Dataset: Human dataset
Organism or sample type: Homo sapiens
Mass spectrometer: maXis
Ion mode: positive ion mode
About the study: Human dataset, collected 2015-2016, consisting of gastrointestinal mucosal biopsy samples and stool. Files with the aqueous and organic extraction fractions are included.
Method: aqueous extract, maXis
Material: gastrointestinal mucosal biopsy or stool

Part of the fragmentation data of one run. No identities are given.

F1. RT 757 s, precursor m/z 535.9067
121.1007   45%
140.9995   45%
169.0332   45%
221.1220   43%
291.9391   43%
315.7381   58%
333.1872   64%
355.0327   49%
363.1765   100%
377.2281   51%
378.2279   49%
388.0208   42%
447.3008   58%
463.2527   48%
463.8005   48%
466.7805   42%
493.3230   49%
497.4197   42%

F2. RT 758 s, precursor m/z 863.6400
122.1069   3%
123.0444   3%
125.1302   3%
133.1023   3%
169.1959   3%
184.0722   7%
186.0748   3%
247.2436   3%
264.2708   3%
297.3044   3%
435.2605   3%
478.3442   3%
502.0504   3%
582.8210   3%
605.5508   3%
613.1597   3%
777.5629   3%
863.6395   100%

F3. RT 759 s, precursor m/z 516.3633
113.0052   11%
136.0748   13%
175.1502   11%
177.1117   17%
189.1541   12%
207.9857   12%
213.2300   12%
256.9257   13%
284.0946   10%
328.0358   12%
334.1919   13%
351.2466   14%
389.2512   15%
419.3432   12%
431.9988   11%
440.7184   15%
447.2784   10%
516.3635   100%

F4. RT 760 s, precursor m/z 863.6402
117.0900   2%
118.9796   2%
123.0841   3%
184.0680   4%
196.9504   2%
264.2737   3%
303.9872   3%
304.8959   2%
329.3133   3%
351.9771   3%
457.7339   3%
468.7975   3%
554.7772   3%
557.2144   3%
585.3381   3%
661.0152   3%
860.7994   3%
863.6404   100%

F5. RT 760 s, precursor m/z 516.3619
117.0685   10%
144.9447   7%
147.0511   8%
166.0869   8%
169.1932   7%
185.1162   8%
210.9893   7%
286.2798   8%
312.2739   8%
333.1834   8%
334.8026   7%
357.8037   7%
413.2879   9%
427.2994   7%
427.3716   8%
447.2479   8%
505.3303   8%
516.3629   100%

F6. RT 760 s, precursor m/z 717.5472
166.0792   7%
175.8480   7%
184.0723   64%
200.0393   7%
217.0932   6%
252.2653   6%
253.2715   6%
264.2655   23%
298.1550   7%
367.6991   7%
379.3163   6%
393.2898   7%
441.2526   6%
465.2622   7%
488.8744   8%
519.5106   12%
583.0416   7%
717.5458   100%

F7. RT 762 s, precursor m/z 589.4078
157.1222   7%
171.9789   6%
175.1344   8%
177.1128   7%
184.0730   13%
280.2048   8%
289.1660   14%
305.2604   7%
333.1901   8%
347.7905   7%
371.2454   7%
427.3510   8%
447.3109   12%
540.7742   7%
557.9372   7%
558.0144   8%
582.8737   6%
589.4104   100%

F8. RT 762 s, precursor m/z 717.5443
142.9401   7%
184.0727   46%
185.0711   13%
195.1413   7%
246.2222   7%
264.2695   22%
265.2680   15%
267.1671   7%
282.2849   11%
345.1931   7%
349.2043   7%
444.3352   8%
518.5059   17%
536.5054   10%
538.5023   8%
556.5483   7%
606.4936   8%
717.5464   100%

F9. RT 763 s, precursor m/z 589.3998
109.0969   6%
126.9917   7%
132.1090   5%
170.9974   7%
177.0703   6%
185.0977   6%
220.9373   5%
290.1717   7%
331.1591   10%
334.1936   7%
342.2247   6%
349.9568   6%
428.7094   6%
429.2734   5%
445.1706   8%
480.2424   6%
587.4517   6%
589.3980   100%

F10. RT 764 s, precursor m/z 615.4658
133.0818   7%
136.1212   7%
149.1338   7%
184.8834   11%
245.9379   6%
264.2642   7%
267.1011   6%
339.2490   10%
359.3185   6%
373.2067   6%
414.6562   5%
476.0003   7%
504.6584   6%
505.3523   6%
545.1423   8%
611.9394   7%
613.5040   6%
615.4666   100%

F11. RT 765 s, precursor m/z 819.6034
111.1096   5%
127.0387   5%
184.0677   14%
186.0691   8%
264.9516   5%
282.8517   4%
323.2919   5%
344.0326   5%
415.0692   5%
497.4697   4%
516.6077   5%
634.5619   5%
638.6242   5%
640.4418   5%
664.8121   4%
778.5537   4%
789.2334   4%
819.6008   100%

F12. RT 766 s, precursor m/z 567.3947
63.9636   7%
95.0900   8%
102.0634   8%
117.0922   8%
125.1347   7%
133.0817   7%
135.0980   7%
141.1624   7%
176.0959   7%
176.1460   7%
197.0453   7%
228.9212   7%
244.9174   7%
284.8120   7%
285.9874   10%
332.1673   7%
544.6966   7%
567.3975   100%

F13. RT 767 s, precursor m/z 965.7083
78.9830   6%
177.1102   5%
257.2437   5%
284.8139   5%
305.9833   5%
341.9362   6%
361.9290   6%
385.9172   4%
401.1266   4%
413.2557   4%
431.9740   4%
487.7720   4%
502.6920   4%
548.1071   4%
622.0663   4%
714.8985   5%
752.0897   4%
965.7080   100%

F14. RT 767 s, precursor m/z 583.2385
104.0206   2%
151.1188   1%
156.0454   2%
166.0998   2%
191.0744   2%
221.0858   2%
292.1959   2%
301.1383   2%
327.9603   2%
407.7986   2%
440.0761   2%
447.3322   1%
502.3668   2%
542.6157   2%
558.0074   5%
559.9159   1%
581.4374   2%
583.2385   100%

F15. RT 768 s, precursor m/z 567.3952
118.0816   8%
163.9090   8%
185.0757   8%
221.1449   10%
225.1126   11%
285.9101   12%
289.1732   10%
301.1452   8%
320.9997   8%
348.8034   8%
378.2256   8%
405.1056   11%
425.3114   11%
426.1070   8%
433.2533   14%
531.3850   8%
563.3692   10%
567.3939   100%

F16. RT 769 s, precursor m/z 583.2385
104.1037   5%
147.0150   6%
228.0618   6%
239.9223   6%
261.1322   7%
279.0780   6%
289.9421   6%
290.0489   6%
302.1462   6%
355.0305   6%
371.9888   7%
396.4386   5%
475.9821   7%
524.2433   7%
557.9467   5%
558.0192   24%
568.6605   5%
583.2369   100%

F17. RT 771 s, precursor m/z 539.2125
147.0518   3%
149.0513   3%
149.0876   3%
151.0234   3%
184.8269   3%
190.0976   4%
213.0239   3%
258.2431   3%
264.2830   3%
269.2081   3%
286.8114   3%
289.1610   3%
361.1163   3%
413.7891   3%
505.3381   3%
508.9954   3%
536.3273   4%
539.2112   100%

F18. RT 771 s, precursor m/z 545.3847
117.0857   9%
127.1483   8%
133.0816   7%
167.1234   8%
181.0843   8%
184.8951   8%
204.0384   7%
227.2083   9%
231.1400   9%
279.1842   7%
289.1516   8%
313.1983   8%
331.2332   7%
390.7755   7%
428.9138   8%
505.3292   10%
542.2131   18%
545.3834   100%

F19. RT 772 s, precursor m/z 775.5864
137.1318   10%
184.0721   82%
262.2418   8%
264.2689   7%
284.8165   8%
301.1450   9%
316.1638   7%
330.8534   9%
335.1372   8%
339.2871   10%
346.7792   8%
356.9018   9%
367.8102   8%
428.8232   9%
499.0795   8%
623.4600   10%
682.3576   9%
775.5892   100%

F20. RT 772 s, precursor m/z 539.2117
117.0931   6%
160.9903   5%
162.9864   6%
189.0940   6%
200.0252   6%
222.1302   5%
226.9734   7%
252.1402   5%
258.2431   5%
275.1337   7%
283.2910   5%
296.9445   5%
314.1559   10%
322.9576   5%
334.1954   6%
402.3375   5%
453.8678   5%
539.2127   100%

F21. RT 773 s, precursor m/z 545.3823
117.0921   8%
133.1046   7%
162.9103   7%
172.9107   8%
262.8311   7%
288.9902   8%
331.0827   9%
333.1569   7%
343.2201   7%
382.2564   9%
389.2188   7%
436.1565   9%
443.2799   7%
447.2982   13%
457.3151   10%
506.3708   8%
513.2285   8%
545.3839   100%

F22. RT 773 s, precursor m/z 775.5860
102.9368   12%
142.0825   10%
142.9367   10%
152.1075   10%
184.0740   80%
185.0828   15%
260.8787   10%
386.1370   11%
414.2623   10%
475.7521   11%
500.7639   10%
521.2664   11%
591.5340   12%
643.3953   10%
650.6712   11%
717.5634   11%
769.4691   11%
775.5889   100%

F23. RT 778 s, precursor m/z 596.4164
119.0815   11%
133.9291   11%
135.1003   10%
161.1442   13%
175.0370   10%
177.1631   11%
184.9052   11%
198.0929   11%
237.2358   13%
269.1461   11%
284.8253   10%
337.9048   10%
339.0202   10%
419.2141   11%
429.2926   11%
448.7077   10%
481.7018   14%
596.4193   100%

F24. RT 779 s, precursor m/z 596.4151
146.9884   10%
162.0463   10%
184.0704   15%
184.8896   14%
210.0029   10%
210.8824   10%
219.1776   12%
233.2299   9%
301.1519   9%
321.0885   10%
353.2088   10%
377.2634   9%
378.2292   11%
502.9102   9%
506.3484   9%
522.6469   9%
538.0180   9%
596.4156   100%

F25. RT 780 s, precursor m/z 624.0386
477.9933   6%
540.0091   12%
622.0342   100%

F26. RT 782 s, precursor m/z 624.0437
393.9761   4%
477.9962   5%
540.0153   11%
558.0254   5%
622.0402   100%

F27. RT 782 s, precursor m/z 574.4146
118.0922   9%
151.8407   8%
184.0716   13%
184.8896   7%
185.1221   9%
188.0001   8%
199.1021   8%
219.1167   8%
227.9158   8%
260.8256   7%
306.0999   7%
306.1799   9%
325.8096   7%
441.2899   7%
451.1696   8%
545.6714   7%
551.1130   7%
574.4110   100%

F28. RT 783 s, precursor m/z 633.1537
223.0661   16%
225.0605   12%
227.0626   11%
241.0680   10%
264.2694   11%
268.9985   11%
284.0534   14%
286.0092   11%
289.1685   10%
291.2815   13%
301.0700   13%
341.0061   10%
355.0673   14%
356.0731   20%
356.1168   12%
357.0749   19%
631.4470   10%
633.1525   100%

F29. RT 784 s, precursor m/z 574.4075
113.1329   12%
120.9575   12%
175.1411   12%
187.8730   12%
231.0906   14%
232.8465   13%
235.1849   14%
256.9469   16%
272.9183   13%
290.8847   13%
360.8060   13%
363.1772   14%
423.0958   12%
431.3003   12%
490.0439   14%
513.4267   14%
572.0323   19%
574.4070   100%

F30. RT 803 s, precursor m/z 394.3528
106.0681   2%
134.0984   21%
135.1019   2%
322.2572   8%
323.2634   4%
324.2656   1%
394.3531   100%
